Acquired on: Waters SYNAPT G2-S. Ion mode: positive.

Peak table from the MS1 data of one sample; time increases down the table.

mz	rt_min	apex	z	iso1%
135.117	3.23	8.8e2	-	-
145.101	3.23	7.0e2	-	-
119.086	3.23	6.7e2	-	-
220.134	3.23	3.8e2	-	-
287.055	3.26	1.4e3	-	-
357.188	3.26	9.3e2	-	-
209.154	3.26	8.0e2	-	-
425.180	3.26	7.0e2	-	-
411.199	3.26	7.0e2	-	-
443.131	3.26	6.5e2	-	-
106.066	3.28	2.0e3	-	-
217.122	3.28	1.3e3	-	-
189.127	3.28	9.8e2	-	-
266.139	3.29	2.0e3	-	-
235.134	3.29	2.0e3	-	-
275.126	3.29	1.6e3	-	-
207.139	3.29	9.5e2	-	-
409.024	3.29	3.9e2	-	-
412.142	3.31	3.5e3	-	-
256.154	3.31	3.1e3	-	-
507.114	3.31	2.9e3	1	32
248.050	3.31	2.6e3	-	-
357.103	3.31	2.0e3	-	-
396.112	3.31	1.6e3	-	-
221.050	3.31	1.3e3	-	-
207.024	3.31	1.3e3	-	-
181.122	3.31	1.2e3	-	-
235.095	3.31	8.2e2	-	-
235.040	3.31	8.1e2	-	-
331.082	3.31	6.8e2	-	-
376.223	3.31	6.2e2	-	-
233.117	3.31	6.0e2	-	-
1132.113	3.31	5.0e2	3	158
279.079	3.31	4.6e2	-	-
273.103	3.33	2.6e3	1	15
254.097	3.33	1.5e3	-	-
287.091	3.33	1.4e3	-	-
255.065	3.33	1.4e3	1	25
395.205	3.33	8.1e2	-	-
301.074	3.33	7.7e2	-	-
383.165	3.33	7.4e2	-	-
243.031	3.33	5.2e2	-	-
198.034	3.33	5.0e2	-	-
423.158	3.33	5.0e2	-	-
227.059	3.35	3.2e3	-	-
401.176	3.35	3.2e3	1	23
415.164	3.35	2.6e3	-	-
161.060	3.35	2.2e3	-	-
211.094	3.35	1.7e3	-	-
242.083	3.35	1.5e3	-	-
259.076	3.35	1.4e3	-	-
231.081	3.35	1.1e3	-	-
431.136	3.35	8.0e2	-	-
209.048	3.35	6.2e2	-	-
133.065	3.35	5.5e2	-	-
253.145	3.35	4.6e2	-	-
333.133	3.35	4.6e2	-	-
194.120	3.35	4.3e2	-	-
197.129	3.36	5.3e3	-	-
365.121	3.36	3.9e3	-	-
360.166	3.36	3.1e3	-	-
307.118	3.36	2.0e3	-	-
194.066	3.36	1.4e3	-	-
427.092	3.36	1.3e3	-	-
311.183	3.36	1.0e3	-	-
251.126	3.36	1.0e3	-	-
257.133	3.36	8.3e2	-	-
441.119	3.36	7.9e2	1	25
271.096	3.36	7.8e2	-	-
381.094	3.36	6.5e2	-	-
237.148	3.36	5.9e2	-	-
195.121	3.36	5.6e2	-	-
289.106	3.36	5.2e2	-	-
191.047	3.36	4.6e2	-	-
235.169	3.36	4.5e2	-	-
265.141	3.38	1.4e3	-	-
466.172	3.38	1.4e3	1	24
273.111	3.38	1.3e3	-	-
295.152	3.38	1.3e3	-	-
227.126	3.38	9.7e2	-	-
399.195	3.38	8.9e2	-	-
153.054	3.38	8.7e2	-	-
471.124	3.38	7.4e2	-	-
167.106	3.38	6.6e2	-	-
202.051	3.38	4.9e2	-	-
241.066	3.38	4.0e2	-	-
307.152	3.38	3.9e2	-	-
265.104	3.38	3.8e2	-	-
227.176	3.40	1.3e3	-	-
337.161	3.40	8.3e2	-	-
485.115	3.40	5.6e2	-	-
477.104	3.41	7.9e2	-	-
199.181	3.41	6.9e2	-	-
179.107	3.41	4.8e2	-	-
295.188	3.41	4.1e2	-	-
309.166	3.41	4.1e2	-	-
207.140	3.41	3.9e2	-	-
293.139	3.43	2.4e3	-	-
197.081	3.43	1.9e3	-	-
344.154	3.43	9.3e2	-	-
